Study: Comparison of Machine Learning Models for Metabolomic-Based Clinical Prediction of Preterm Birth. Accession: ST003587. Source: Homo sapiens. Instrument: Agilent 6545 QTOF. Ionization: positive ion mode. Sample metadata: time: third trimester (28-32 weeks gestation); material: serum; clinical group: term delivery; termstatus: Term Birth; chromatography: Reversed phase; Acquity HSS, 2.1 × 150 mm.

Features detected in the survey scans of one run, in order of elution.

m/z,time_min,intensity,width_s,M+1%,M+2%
185.078,2.82,3.4e3,7,12,-
122.964,2.82,1.6e3,160,-,-
321.141,2.82,1.4e3,6,-,-
239.087,2.83,7.4e2,6,-,-
155.118,2.83,6.9e2,4,-,-
334.172,2.84,1.3e3,5,-,-
176.070,2.84,1.2e3,5,-,-
216.123,2.84,1.1e3,4,-,-
224.126,2.84,8.3e2,6,-,-
299.159,2.84,7.0e2,6,-,-
307.161,2.84,6.8e2,5,-,-
320.157,2.86,1.6e3,5,-,-
147.053,2.86,1.3e3,8,-,-
224.089,2.86,1.2e3,8,-,-
245.099,2.87,4.2e3,7,12,-
284.111,2.87,7.6e2,6,-,-
171.062,2.87,3.1e3,5,-,-
215.088,2.87,2.7e3,5,-,-
201.073,2.88,2.2e3,5,-,-
104.008,2.88,9.9e2,139,-,-
130.065,2.88,8.3e2,10,-,-
207.087,2.89,3.5e3,5,20,-
167.067,2.89,2.7e3,5,-,-
228.084,2.89,6.7e2,4,-,-
152.107,2.89,6.1e2,6,-,-
200.071,2.89,1.2e3,5,-,-
212.128,2.90,1.1e3,10,-,-
122.096,2.91,9.3e2,26,-,-
302.146,2.92,8.5e2,6,-,-
235.069,2.92,7.3e2,5,-,-
102.091,2.93,1.3e3,5,-,-
259.075,2.93,1.2e3,5,-,-
184.169,2.94,4.5e3,5,13,-
222.076,2.94,7.6e2,6,-,-
219.053,2.95,1.1e3,4,-,-
87.028,2.95,6.7e2,4,-,-
155.068,2.95,6.1e2,11,-,-
279.074,2.96,2.3e3,4,15,-
117.038,2.96,3.3e3,4,-,-
164.068,2.96,1.9e3,5,-,-
180.063,2.97,2.1e3,14,-,-
138.053,2.97,1.6e3,7,-,-
255.083,2.97,7.7e2,11,-,-
223.093,2.97,6.5e2,5,-,-
181.047,2.98,2.5e3,6,-,-
116.070,2.98,1.3e3,6,-,-
178.122,2.98,7.3e2,24,-,-
242.099,2.99,2.7e3,5,-,-
273.093,2.99,2.0e3,5,-,-
220.117,2.99,1.4e3,4,-,-
379.710,2.99,1.0e3,3,33,-
264.613,2.99,6.5e2,4,-,-
228.120,3.00,2.8e3,4,-,-
395.177,3.00,6.4e2,4,-,-
231.083,3.01,4.6e3,5,9,-
192.026,3.01,2.1e3,5,-,-
223.057,3.01,1.8e3,5,-,-
170.045,3.01,1.6e3,5,-,-
121.520,3.01,8.5e2,5,-,-
437.310,3.01,7.7e2,4,-,-
289.124,3.01,1.3e3,5,-,-
101.007,3.01,6.8e2,5,-,-
223.105,3.01,6.7e2,5,-,-
95.012,3.02,1.7e3,5,-,-
252.083,3.02,1.2e3,4,-,-
214.143,3.02,1.1e3,4,-,-
207.023,3.02,1.0e3,4,-,-
203.088,3.02,8.9e2,5,-,-
218.138,3.03,1.8e3,4,-,-
147.030,3.03,1.7e3,162,-,-
146.117,3.04,1.2e3,4,-,-
192.062,3.04,9.1e2,7,-,-
232.154,3.05,3.0e3,5,14,-
170.081,3.06,2.0e3,6,-,-
254.099,3.06,8.3e2,5,-,-
257.148,3.06,7.7e2,5,-,-
240.141,3.07,7.6e2,5,-,-
171.099,3.07,3.8e3,3,12,-
170.117,3.07,2.0e3,4,-,-
238.107,3.07,1.4e3,5,-,-
257.098,3.08,2.3e3,6,-,-
215.088,3.08,1.2e3,4,-,-
279.131,3.08,1.1e3,7,-,-
107.967,3.08,7.4e2,7,-,-
90.976,3.08,7.0e2,14,-,-
130.526,3.08,3.9e3,4,-,-
271.040,3.08,3.8e3,3,9,-
185.078,3.08,3.3e3,4,-,-
151.039,3.08,2.9e3,4,-,-
110.012,3.08,2.1e3,4,-,-
229.069,3.08,1.8e3,8,-,-
265.023,3.08,1.0e3,4,-,-
293.146,3.08,7.1e2,3,-,-
203.053,3.08,6.7e2,4,-,-
334.111,3.08,6.7e2,3,-,-
201.073,3.09,3.6e3,6,10,-
319.162,3.09,2.0e3,15,-,-
239.088,3.09,1.5e3,4,-,-
156.037,3.09,1.3e3,4,-,-
225.036,3.09,7.0e2,3,-,-
339.027,3.09,6.7e2,3,-,-
169.097,3.10,3.7e3,4,-,-
176.073,3.10,1.1e3,5,-,-
142.086,3.10,9.4e2,5,-,-
123.091,3.10,1.5e3,28,-,-
195.063,3.10,1.1e3,10,-,-
144.101,3.10,9.1e2,5,-,-
163.034,3.11,8.6e2,8,-,-
201.109,3.12,1.2e3,4,-,-
172.133,3.13,6.5e2,5,-,-
107.541,3.14,8.4e2,5,-,-
87.028,3.14,1.1e3,4,-,-
212.093,3.14,6.3e2,9,-,-
219.054,3.15,2.8e3,5,-,-
280.078,3.15,2.6e3,5,-,-
251.055,3.15,9.3e2,3,-,-
144.080,3.15,8.9e2,8,-,-
183.064,3.16,3.5e3,5,8,-
224.089,3.16,3.4e3,7,-,-
315.104,3.16,7.3e2,9,-,-
173.080,3.17,9.6e2,6,-,-
225.120,3.17,7.1e2,4,-,-
277.123,3.17,7.2e2,15,-,-
227.138,3.18,4.5e3,4,11,-
242.100,3.18,1.0e3,7,-,-
84.960,3.19,2.8e3,180,-,-
287.109,3.19,2.8e3,5,12,-
193.083,3.19,1.1e3,4,-,-
146.117,3.20,2.2e3,3,-,-
100.112,3.20,9.3e2,4,-,-
126.055,3.21,3.0e3,4,-,-
108.044,3.21,2.1e3,4,-,-
247.115,3.21,6.3e2,6,-,-
126.091,3.21,7.8e2,4,-,-
199.107,3.22,1.3e3,2,-,-
208.094,3.23,1.4e3,11,-,-
303.104,3.23,1.4e3,8,-,-
222.074,3.23,6.7e2,3,-,-
165.052,3.23,1.1e3,4,-,-
143.070,3.24,2.2e3,4,-,-
214.143,3.24,3.3e3,3,13,-
261.121,3.24,2.6e3,14,16,-
140.143,3.26,2.4e3,3,-,-
306.149,3.26,1.2e3,11,-,-
165.112,3.26,1.1e3,4,-,-
175.034,3.26,8.9e2,5,-,-
211.093,3.27,3.4e3,15,-,-
244.128,3.27,8.2e2,4,-,-
491.655,3.27,6.9e2,3,-,-
153.052,3.27,6.7e2,4,-,-
404.214,3.27,2.5e3,3,17,-
81.520,3.27,8.7e2,13,-,-
335.156,3.28,6.6e2,6,-,-
196.095,3.28,8.0e2,11,-,-
255.083,3.28,7.9e2,10,-,-
283.164,3.28,7.7e2,11,-,-
258.169,3.31,2.6e3,3,12,-
209.078,3.31,2.5e3,5,-,-
250.105,3.31,8.5e2,4,-,-
191.092,3.31,2.8e3,4,17,-
213.073,3.32,4.4e3,4,9,-
194.079,3.32,9.8e2,5,-,-
199.094,3.32,3.9e3,7,-,-
222.111,3.32,9.3e2,8,-,-
197.128,3.32,7.3e2,3,-,-
225.073,3.33,2.9e3,7,-,-
195.073,3.33,3.6e3,3,-,-
199.057,3.33,2.2e3,5,-,-
191.042,3.33,7.8e2,4,-,-
582.297,3.34,1.6e3,5,24,-
220.057,3.34,1.5e3,3,-,-
89.530,3.34,1.6e3,4,-,-
289.124,3.34,1.3e3,6,-,-
323.156,3.34,1.3e3,13,-,-
201.043,3.34,1.1e3,4,-,-
254.100,3.34,9.2e2,4,-,-
542.293,3.35,2.6e3,3,27,-
167.996,3.35,1.3e3,4,-,-
351.151,3.35,1.1e3,6,-,-
145.086,3.35,1.1e3,4,-,-
69.017,3.35,8.5e2,3,-,-
247.048,3.35,2.4e3,4,-,-
139.073,3.35,1.6e3,4,-,-
103.528,3.35,6.3e2,5,-,-
349.137,3.36,1.0e3,6,-,-
241.068,3.36,9.2e2,5,-,-
109.064,3.36,8.7e2,3,-,-
167.068,3.36,7.6e2,5,-,-
229.104,3.37,4.3e3,4,10,-
275.085,3.37,2.1e3,3,-,-
225.109,3.37,1.5e3,9,-,-
334.172,3.37,1.3e3,3,-,-
485.356,3.37,1.1e3,4,29,-
267.131,3.37,6.8e2,4,-,-
124.007,3.37,6.1e2,4,-,-
243.182,3.37,4.4e3,4,26,-
215.088,3.37,2.8e3,4,10,-
367.181,3.37,1.6e3,4,17,-
61.007,3.37,1.2e3,50,-,-
432.209,3.37,1.2e3,4,23,-
